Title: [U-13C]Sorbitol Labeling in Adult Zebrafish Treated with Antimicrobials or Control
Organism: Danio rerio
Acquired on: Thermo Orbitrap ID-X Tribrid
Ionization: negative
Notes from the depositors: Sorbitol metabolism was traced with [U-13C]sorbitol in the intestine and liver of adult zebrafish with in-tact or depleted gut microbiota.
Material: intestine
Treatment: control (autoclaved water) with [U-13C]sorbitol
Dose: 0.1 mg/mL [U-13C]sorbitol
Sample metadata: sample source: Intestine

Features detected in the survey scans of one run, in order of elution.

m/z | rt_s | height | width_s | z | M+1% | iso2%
241.217 | 132 | 7.0e3 | 5 | - | - | -
305.248 | 132 | 6.3e3 | 13 | - | - | -
137.024 | 132 | 6.2e3 | 4 | - | - | -
139.007 | 132 | 5.6e3 | 3 | - | - | -
241.083 | 132 | 4.2e3 | 2 | - | - | -
527.305 | 132 | 6.7e4 | 7 | - | - | -
339.200 | 132 | 3.0e4 | 18 | - | - | -
117.929 | 132 | 3.0e4 | 11 | - | - | -
115.040 | 132 | 1.4e4 | 3 | - | - | -
99.020 | 132 | 1.1e4 | 15 | - | - | -
577.373 | 132 | 8.7e3 | 7 | - | - | -
390.294 | 132 | 7.9e3 | 13 | - | - | -
121.041 | 132 | 7.8e3 | 5 | - | - | -
102.056 | 132 | 5.9e3 | 7 | - | - | -
444.198 | 132 | 5.2e3 | 3 | - | - | -
119.038 | 133 | 2.2e4 | 7 | - | - | -
764.524 | 133 | 1.7e4 | 1 | - | - | -
494.326 | 133 | 1.0e4 | 5 | - | - | -
555.272 | 133 | 6.2e3 | 4 | - | - | -
479.299 | 133 | 5.9e3 | 4 | - | - | -
307.166 | 133 | 4.6e3 | 3 | - | - | -
714.507 | 133 | 2.1e4 | 7 | 1 | 61 | -
118.918 | 133 | 9.7e3 | 2 | - | - | -
351.220 | 133 | 8.1e3 | 3 | - | - | -
236.105 | 133 | 7.0e3 | 6 | - | - | -
269.248 | 133 | 6.2e3 | 5 | - | - | -
244.065 | 133 | 5.6e3 | 3 | - | - | -
162.982 | 133 | 4.6e4 | 38 | - | - | -
239.129 | 133 | 8.0e3 | 6 | - | - | -
157.006 | 133 | 7.2e3 | 7 | - | - | -
158.126 | 133 | 5.6e3 | 3 | - | - | -
316.187 | 133 | 5.3e3 | 5 | - | - | -
111.009 | 133 | 4.4e3 | 4 | - | - | -
121.031 | 134 | 1.8e4 | 4 | - | - | -
250.075 | 134 | 7.4e3 | 8 | - | - | -
117.020 | 134 | 5.2e3 | 3 | - | - | -
82.041 | 134 | 4.9e3 | 4 | - | - | -
528.308 | 134 | 2.2e4 | 8 | - | - | -
247.044 | 134 | 1.9e4 | 6 | - | - | -
163.076 | 134 | 1.2e4 | 2 | - | - | -
530.323 | 134 | 1.2e4 | 3 | - | - | -
193.083 | 134 | 9.4e3 | 5 | - | - | -
123.980 | 134 | 4.6e3 | 4 | - | - | -
327.181 | 134 | 4.5e3 | 3 | - | - | -
203.002 | 135 | 2.5e4 | 3 | - | - | -
336.148 | 135 | 1.9e4 | 4 | - | - | -
531.226 | 135 | 1.3e4 | 10 | - | - | -
441.224 | 135 | 9.6e3 | 6 | - | - | -
442.227 | 135 | 9.0e3 | 5 | - | - | -
269.041 | 135 | 8.2e3 | 5 | - | - | -
363.018 | 135 | 7.6e3 | 2 | - | - | -
799.597 | 135 | 1.9e4 | 2 | - | - | -
312.172 | 135 | 1.6e4 | 8 | - | - | -
414.195 | 135 | 8.2e3 | 3 | - | - | -
622.403 | 135 | 5.7e3 | 3 | - | - | -
127.015 | 135 | 5.2e3 | 4 | - | - | -
344.153 | 136 | 5.6e4 | 3 | 1 | 18 | -
151.043 | 136 | 5.4e4 | 14 | - | - | -
529.320 | 136 | 4.3e4 | 5 | - | - | -
277.122 | 136 | 2.7e4 | 2 | - | - | -
131.035 | 136 | 2.4e4 | 10 | - | - | -
154.087 | 136 | 9.4e3 | 2 | - | - | -
191.107 | 136 | 7.3e3 | 6 | - | - | -
308.027 | 136 | 5.0e4 | 3 | - | - | -
761.581 | 136 | 4.3e4 | 2 | - | - | -
518.303 | 136 | 3.2e4 | 2 | - | - | -
464.314 | 139 | 1.1e5 | 2 | - | - | -
205.035 | 139 | 5.6e4 | 3 | - | - | -
506.325 | 140 | 8.5e4 | 2 | - | - | -
580.362 | 140 | 4.7e4 | 3 | - | - | -
243.171 | 140 | 2.7e4 | 3 | - | - | -
301.104 | 140 | 7.6e4 | 3 | 1 | 14 | -
356.104 | 140 | 7.5e4 | 2 | - | - | -
143.071 | 140 | 5.1e4 | 5 | - | - | -
599.320 | 140 | 4.1e4 | 2 | - | - | -
177.040 | 140 | 4.0e4 | 2 | - | - | -
131.071 | 140 | 3.6e4 | 3 | - | - | -
134.047 | 140 | 2.4e4 | 2 | - | - | -
531.686 | 140 | 2.2e4 | 2 | - | - | -
448.315 | 140 | 1.8e4 | 1 | - | - | -
568.362 | 140 | 1.7e4 | 3 | - | - | -
145.087 | 140 | 1.3e4 | 3 | - | - | -
121.039 | 140 | 1.3e4 | 3 | - | - | -
344.218 | 140 | 1.3e4 | 2 | - | - | -
263.003 | 140 | 1.3e4 | 4 | - | - | -
404.102 | 140 | 5.5e4 | 4 | - | - | -
508.341 | 140 | 2.6e4 | 2 | - | - | -
135.045 | 140 | 2.4e4 | 2 | - | - | -
157.087 | 140 | 2.1e4 | 4 | - | - | -
202.079 | 140 | 1.8e4 | 16 | - | - | -
128.035 | 140 | 1.1e4 | 3 | - | - | -
250.093 | 140 | 1.1e4 | 3 | - | - | -
325.129 | 141 | 8.6e4 | 4 | 1 | 18 | -
180.033 | 141 | 3.3e4 | 3 | - | - | -
460.183 | 141 | 2.2e4 | 3 | - | - | -
493.244 | 141 | 1.8e4 | 2 | - | - | -
173.082 | 141 | 1.8e4 | 6 | - | - | -
304.078 | 141 | 1.7e4 | 4 | - | - | -
578.345 | 141 | 1.5e4 | 5 | - | - | -
549.289 | 141 | 1.4e4 | 2 | - | - | -
125.035 | 141 | 8.0e3 | 3 | - | - | -
99.009 | 141 | 2.6e4 | 4 | - | - | -
279.233 | 141 | 2.2e4 | 10 | - | - | -
230.029 | 141 | 1.9e4 | 4 | - | - | -
149.945 | 141 | 1.4e4 | 2 | - | - | -
151.041 | 141 | 1.1e4 | 6 | - | - | -
295.191 | 141 | 1.1e4 | 12 | - | - | -
297.170 | 141 | 8.5e3 | 2 | - | - | -
457.209 | 141 | 6.8e3 | 2 | - | - | -
327.233 | 142 | 2.9e4 | 10 | - | - | -
497.272 | 142 | 1.6e4 | 5 | - | - | -
166.051 | 142 | 1.0e4 | 3 | - | - | -
388.125 | 142 | 9.1e3 | 4 | - | - | -
111.009 | 142 | 5.2e3 | 14 | - | - | -
282.252 | 142 | 4.5e3 | 6 | - | - | -
613.303 | 142 | 2.1e4 | 7 | - | - | -
145.014 | 142 | 1.3e4 | 6 | - | - | -
263.140 | 142 | 9.6e3 | 4 | - | - | -
195.066 | 142 | 7.1e3 | 2 | - | - | -
124.040 | 142 | 5.9e3 | 4 | - | - | -
206.013 | 142 | 4.7e3 | 4 | - | - | -
543.301 | 142 | 1.2e4 | 3 | - | - | -
68.996 | 142 | 9.0e3 | 3 | - | - | -
571.290 | 142 | 8.2e3 | 4 | - | - | -
134.865 | 142 | 5.8e3 | 4 | - | - | -
331.207 | 142 | 5.6e3 | 12 | - | - | -
115.040 | 143 | 6.0e4 | 4 | - | - | -
180.033 | 143 | 4.0e4 | 3 | - | - | -
206.082 | 143 | 1.4e4 | 4 | - | - | -
132.868 | 143 | 1.0e4 | 16 | - | - | -
99.020 | 143 | 9.0e3 | 6 | - | - | -
214.018 | 143 | 8.1e3 | 4 | - | - | -
114.019 | 143 | 6.9e3 | 4 | - | - | -
199.061 | 143 | 4.2e3 | 6 | - | - | -
293.176 | 143 | 3.0e4 | 15 | - | - | -
396.349 | 143 | 5.2e3 | 6 | - | - | -
185.082 | 144 | 4.1e4 | 6 | - | - | -
417.322 | 144 | 1.4e4 | 14 | 1 | 30 | -
243.009 | 144 | 1.3e4 | 15 | - | - | -
99.009 | 144 | 1.1e4 | 5 | - | - | -
311.168 | 144 | 7.2e3 | 12 | - | - | -
202.108 | 144 | 5.5e3 | 4 | - | - | -
179.046 | 144 | 5.5e3 | 3 | - | - | -
158.127 | 144 | 5.4e3 | 13 | - | - | -
315.212 | 144 | 4.5e3 | 5 | - | - | -
339.066 | 144 | 4.0e4 | 5 | 1 | 18 | -
330.203 | 144 | 3.4e4 | 12 | - | - | -
463.234 | 144 | 8.9e3 | 5 | 1 | 45 | -
355.100 | 144 | 6.7e3 | 3 | - | - | -
360.312 | 144 | 5.4e3 | 6 | - | - | -
301.217 | 144 | 5.4e3 | 8 | - | - | -
169.098 | 144 | 5.2e3 | 12 | - | - | -
87.045 | 144 | 5.0e3 | 11 | - | - | -
145.050 | 145 | 2.9e4 | 6 | - | - | -
335.038 | 145 | 2.3e4 | 4 | - | - | -
389.291 | 145 | 1.4e4 | 16 | - | - | -
143.108 | 145 | 1.2e4 | 8 | - | - | -
116.071 | 145 | 9.1e3 | 10 | - | - | -
229.155 | 145 | 3.7e4 | 9 | - | - | -
248.096 | 145 | 3.3e4 | 11 | 1 | 11 | -
117.056 | 145 | 1.6e4 | 3 | - | - | -
143.035 | 145 | 8.7e3 | 16 | - | - | -
341.160 | 145 | 7.6e3 | 5 | - | - | -
325.184 | 145 | 7.1e3 | 4 | - | - | -
241.012 | 145 | 5.4e3 | 6 | - | - | -
316.167 | 145 | 5.0e3 | 4 | - | - | -
427.257 | 145 | 4.8e3 | 4 | - | - | -
283.264 | 146 | 3.8e4 | 16 | - | - | -
515.305 | 146 | 3.6e4 | 2 | - | - | -
477.283 | 146 | 5.2e3 | 4 | - | - | -
147.030 | 146 | 5.1e3 | 10 | - | - | -
479.338 | 146 | 5.1e3 | 10 | - | - | -
241.217 | 146 | 4.5e3 | 2 | - | - | -
128.573 | 146 | 9.4e3 | 6 | - | - | -
311.092 | 146 | 5.7e3 | 12 | - | - | -
130.673 | 146 | 4.6e3 | 6 | - | - | -
364.188 | 146 | 1.5e4 | 10 | - | - | -
270.101 | 146 | 1.4e4 | 16 | - | - | -
356.171 | 146 | 1.0e4 | 12 | - | - | -
87.009 | 146 | 7.2e3 | 7 | - | - | -
128.571 | 146 | 6.9e3 | 6 | - | - | -
230.159 | 146 | 6.6e3 | 6 | - | - | -
233.154 | 146 | 6.1e3 | 15 | - | - | -
172.098 | 147 | 2.1e4 | 6 | - | - | -
253.017 | 147 | 1.4e4 | 6 | - | - | -
596.287 | 147 | 1.2e4 | 6 | - | - | -
171.066 | 147 | 9.5e3 | 15 | - | - | -
179.035 | 147 | 4.3e3 | 4 | - | - | -
247.028 | 147 | 3.9e4 | 5 | 1 | 7 | -
314.208 | 147 | 1.7e4 | 10 | - | - | -
156.001 | 147 | 7.1e3 | 15 | - | - | -
308.100 | 147 | 6.1e3 | 7 | - | - | -
174.956 | 147 | 4.8e3 | 7 | - | - | -
303.233 | 147 | 4.4e3 | 7 | - | - | -
151.043 | 148 | 7.9e3 | 9 | - | - | -
248.079 | 148 | 5.6e3 | 6 | - | - | -
159.066 | 148 | 8.2e3 | 11 | - | - | -
519.260 | 148 | 6.3e3 | 12 | 1 | 54 | -
286.177 | 148 | 5.2e3 | 9 | - | - | -
348.192 | 148 | 4.4e3 | 6 | - | - | -
